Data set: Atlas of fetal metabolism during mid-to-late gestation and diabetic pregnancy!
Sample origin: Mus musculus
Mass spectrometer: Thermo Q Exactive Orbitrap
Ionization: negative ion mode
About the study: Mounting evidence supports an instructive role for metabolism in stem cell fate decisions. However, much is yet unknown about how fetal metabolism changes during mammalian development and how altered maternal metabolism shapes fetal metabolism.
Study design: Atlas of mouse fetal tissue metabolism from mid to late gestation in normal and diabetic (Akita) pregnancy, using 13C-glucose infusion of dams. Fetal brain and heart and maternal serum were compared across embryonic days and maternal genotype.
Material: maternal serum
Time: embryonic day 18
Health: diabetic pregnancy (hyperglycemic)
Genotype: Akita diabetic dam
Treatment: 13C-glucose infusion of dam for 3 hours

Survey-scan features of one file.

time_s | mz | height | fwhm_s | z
513 | 189.0501 | 5.9e4 | 20 | -
513 | 152.9789 | 5.6e4 | 23 | -
513 | 117.0247 | 5.6e4 | 16 | -
513 | 119.0101 | 5.6e4 | 13 | -
513 | 339.0556 | 5.6e4 | 19 | -
513 | 447.0547 | 5.4e4 | 13 | -
513 | 101.0131 | 5.3e4 | 20 | -
513 | 176.0267 | 5.0e4 | 16 | -
513 | 184.9320 | 5.0e4 | 63 | -
513 | 213.0003 | 4.8e4 | 16 | -
513 | 389.9834 | 4.5e4 | 23 | -
513 | 168.9891 | 4.5e4 | 13 | -
513 | 569.0515 | 4.4e4 | 16 | -
513 | 76.0380 | 4.4e4 | 13 | -
513 | 365.0513 | 4.4e4 | 13 | -
513 | 119.0385 | 4.2e4 | 13 | -
513 | 146.0231 | 4.0e4 | 38 | -
513 | 382.9942 | 4.0e4 | 20 | -
513 | 149.0534 | 3.6e4 | 25 | -
513 | 161.0076 | 3.4e4 | 23 | -
513 | 143.0696 | 3.2e4 | 29 | -
513 | 355.1520 | 3.1e4 | 19 | -
516 | 253.0488 | 1.5e5 | 23 | -
516 | 545.1734 | 1.3e5 | 20 | -
516 | 667.2063 | 1.0e5 | 20 | -
516 | 298.0223 | 7.6e4 | 38 | -
516 | 251.0023 | 6.4e4 | 23 | -
516 | 316.0332 | 6.3e4 | 29 | -
516 | 260.9918 | 5.9e4 | 13 | -
516 | 249.0062 | 4.9e4 | 20 | -
516 | 549.1282 | 4.4e4 | 13 | -
516 | 328.9795 | 4.1e4 | 13 | -
516 | 184.0712 | 4.0e4 | 28 | -
516 | 274.0015 | 3.5e4 | 23 | -
516 | 544.1703 | 2.5e4 | 13 | -
519 | 117.0308 | 3.3e5 | 23 | -
519 | 352.1443 | 2.0e5 | 29 | -
519 | 117.0520 | 1.9e5 | 26 | -
519 | 117.0054 | 1.4e5 | 13 | -
519 | 223.0445 | 1.3e5 | 20 | -
519 | 261.0274 | 1.2e5 | 26 | -
519 | 294.0819 | 1.1e5 | 20 | -
519 | 182.9705 | 9.3e4 | 88 | -
519 | 335.1371 | 8.0e4 | 26 | -
519 | 117.0003 | 8.0e4 | 19 | -
519 | 117.0348 | 7.4e4 | 16 | -
519 | 364.9835 | 4.7e4 | 23 | -
519 | 375.1293 | 4.6e4 | 13 | -
519 | 116.9579 | 4.5e4 | 85 | -
519 | 172.9563 | 3.9e4 | 32 | -
523 | 261.0717 | 4.4e5 | 17 | -
523 | 135.0282 | 3.5e5 | 38 | 1
523 | 160.0235 | 3.0e5 | 17 | -
523 | 259.0118 | 2.4e5 | 32 | -
523 | 398.1285 | 1.8e5 | 17 | -
523 | 144.9929 | 1.3e5 | 22 | -
523 | 385.0613 | 1.1e5 | 13 | -
523 | 403.0721 | 1.1e5 | 13 | -
523 | 163.0232 | 1.1e5 | 51 | -
523 | 239.0329 | 8.1e4 | 16 | -
523 | 260.0877 | 6.8e4 | 23 | -
523 | 399.0444 | 6.2e4 | 13 | -
523 | 172.0235 | 5.1e4 | 57 | -
523 | 239.1389 | 4.8e4 | 54 | -
523 | 309.1565 | 4.5e4 | 20 | -
523 | 265.0319 | 4.5e4 | 26 | -
526 | 102.0261 | 5.8e5 | 19 | -
526 | 148.0226 | 3.8e5 | 19 | 1
526 | 207.0132 | 2.8e5 | 41 | 1
526 | 103.0295 | 2.3e5 | 19 | -
526 | 291.1361 | 1.2e5 | 19 | -
526 | 196.0439 | 1.1e5 | 26 | -
526 | 359.0482 | 1.1e5 | 12 | -
526 | 337.0638 | 6.6e4 | 16 | -
529 | 96.9423 | 4.7e5 | 10 | -
529 | 242.9899 | 3.7e5 | 16 | -
529 | 427.0051 | 3.1e5 | 22 | -
529 | 509.0037 | 2.5e5 | 22 | -
529 | 606.9806 | 2.1e5 | 16 | -
529 | 451.1238 | 2.0e5 | 16 | -
529 | 240.0178 | 1.6e5 | 32 | -
529 | 274.1398 | 1.5e5 | 19 | -
529 | 704.9574 | 1.3e5 | 41 | -
529 | 210.0064 | 1.3e5 | 16 | -
529 | 144.9657 | 1.2e5 | 16 | -
529 | 503.1594 | 1.1e5 | 26 | -
529 | 199.0541 | 9.0e4 | 51 | -
529 | 237.9875 | 8.9e4 | 16 | -
529 | 144.9954 | 7.0e4 | 19 | -
529 | 720.9349 | 6.3e4 | 28 | -
529 | 355.0866 | 6.0e4 | 32 | -
529 | 100.0388 | 2.4e4 | 16 | -
532 | 96.9710 | 3.7e5 | 22 | -
532 | 334.8781 | 3.3e5 | 44 | -
532 | 221.0587 | 2.6e5 | 22 | -
532 | 291.0107 | 1.8e5 | 19 | 1
532 | 412.8677 | 1.5e5 | 32 | -
532 | 510.8427 | 1.4e5 | 28 | -
532 | 432.8544 | 1.1e5 | 41 | -
532 | 525.9393 | 6.8e4 | 19 | -
532 | 196.8932 | 5.1e4 | 22 | -
532 | 197.0474 | 3.4e4 | 16 | -
532 | 217.1180 | 3.3e4 | 16 | -
532 | 194.9953 | 3.2e4 | 13 | -
532 | 166.0165 | 2.7e4 | 16 | -
532 | 85.0028 | 2.7e4 | 44 | -
535 | 586.8514 | 4.3e5 | 22 | -
535 | 158.9237 | 3.7e5 | 19 | -
535 | 684.8280 | 1.7e5 | 19 | -
535 | 178.9386 | 1.5e5 | 19 | -
535 | 277.0322 | 8.7e4 | 25 | -
535 | 333.0580 | 8.3e4 | 25 | -
535 | 105.0177 | 7.4e4 | 95 | -
535 | 319.0354 | 6.9e4 | 19 | -
535 | 180.9505 | 5.3e4 | 32 | -
535 | 490.8790 | 5.0e4 | 19 | -
535 | 73.2306 | 4.9e4 | 19 | -
535 | 732.7197 | 4.9e4 | 16 | -
535 | 652.7528 | 4.8e4 | 25 | -
535 | 135.0429 | 4.5e4 | 69 | -
535 | 336.8698 | 4.3e4 | 19 | -
535 | 93.0330 | 4.1e4 | 88 | -
535 | 601.1357 | 3.5e4 | 16 | -
535 | 171.1011 | 3.2e4 | 85 | -
535 | 164.9534 | 3.0e4 | 19 | -
538 | 194.9737 | 4.3e5 | 25 | -
538 | 96.9578 | 4.0e5 | 38 | -
538 | 140.9157 | 3.9e5 | 22 | -
538 | 356.9672 | 3.9e5 | 28 | 1
538 | 194.8745 | 3.2e5 | 22 | -
538 | 195.0191 | 2.7e5 | 19 | -
538 | 96.9797 | 2.6e5 | 28 | -
538 | 96.9542 | 2.6e5 | 13 | -
538 | 194.9544 | 2.3e5 | 22 | -
538 | 118.9499 | 1.9e5 | 47 | -
538 | 292.9767 | 1.8e5 | 22 | -
538 | 496.8606 | 1.6e5 | 22 | -
538 | 96.9628 | 1.5e5 | 16 | -
538 | 308.0562 | 1.3e5 | 53 | -
538 | 398.8842 | 1.3e5 | 19 | -
538 | 292.7902 | 1.3e5 | 22 | -
538 | 176.9592 | 1.2e5 | 19 | -
538 | 238.8931 | 1.1e5 | 22 | -
538 | 782.8047 | 1.1e5 | 19 | -
538 | 292.8634 | 1.0e5 | 19 | -
538 | 318.8592 | 9.9e4 | 22 | -
538 | 78.9649 | 9.4e4 | 22 | -
538 | 300.8489 | 7.9e4 | 16 | -
538 | 182.9954 | 7.3e4 | 62 | -
538 | 136.9604 | 6.9e4 | 50 | -
538 | 292.8719 | 6.4e4 | 25 | -
538 | 840.3052 | 6.3e4 | 13 | -
538 | 398.8253 | 6.3e4 | 16 | -
538 | 194.9616 | 5.9e4 | 13 | -
538 | 806.7499 | 5.8e4 | 19 | -
538 | 791.3175 | 5.7e4 | 13 | -
538 | 880.7803 | 5.1e4 | 13 | -
538 | 184.9854 | 4.8e4 | 38 | -
538 | 292.8539 | 4.5e4 | 12 | -
538 | 177.0025 | 4.3e4 | 41 | -
538 | 495.8642 | 4.2e4 | 19 | -
538 | 167.0005 | 3.8e4 | 19 | -
542 | 258.9907 | 4.6e5 | 28 | 1
542 | 96.9714 | 4.1e5 | 19 | -
542 | 133.9980 | 2.1e5 | 19 | -
542 | 220.8823 | 1.7e5 | 22 | -
542 | 122.9053 | 1.6e5 | 22 | -
542 | 96.9725 | 1.5e5 | 22 | -
542 | 96.9814 | 1.3e5 | 22 | -
542 | 401.0676 | 1.3e5 | 19 | -
542 | 96.9754 | 1.0e5 | 25 | -
542 | 341.0862 | 8.0e4 | 19 | -
542 | 136.0045 | 6.4e4 | 22 | -
542 | 804.7797 | 5.7e4 | 22 | -
542 | 499.0441 | 5.1e4 | 13 | -
542 | 342.0896 | 4.2e4 | 13 | -
542 | 467.0890 | 3.7e4 | 25 | -
542 | 424.0474 | 3.2e4 | 19 | -
542 | 708.7740 | 3.0e4 | 19 | -
542 | 213.0770 | 2.0e4 | 41 | -
545 | 133.0167 | 4.7e5 | 25 | 1
545 | 276.0237 | 4.3e5 | 19 | -
545 | 134.0325 | 3.1e5 | 13 | -
545 | 194.9178 | 1.5e5 | 25 | -
545 | 135.0359 | 1.4e5 | 13 | -
545 | 233.9999 | 1.3e5 | 19 | -
545 | 706.8105 | 1.1e5 | 28 | -
545 | 182.8983 | 1.1e5 | 70 | -
545 | 72.9914 | 8.5e4 | 31 | -
545 | 328.9736 | 8.2e4 | 22 | -
545 | 279.0337 | 7.5e4 | 12 | -
545 | 114.9879 | 7.3e4 | 22 | -
545 | 750.7298 | 3.1e4 | 22 | -
545 | 156.1012 | 2.9e4 | 53 | -
545 | 246.9603 | 2.8e4 | 70 | -
545 | 249.1486 | 2.7e4 | 47 | -
545 | 158.1253 | 2.5e4 | 63 | -
548 | 358.9828 | 5.5e5 | 25 | 1
548 | 71.0123 | 5.2e5 | 22 | 1
548 | 96.9587 | 3.5e5 | 19 | -
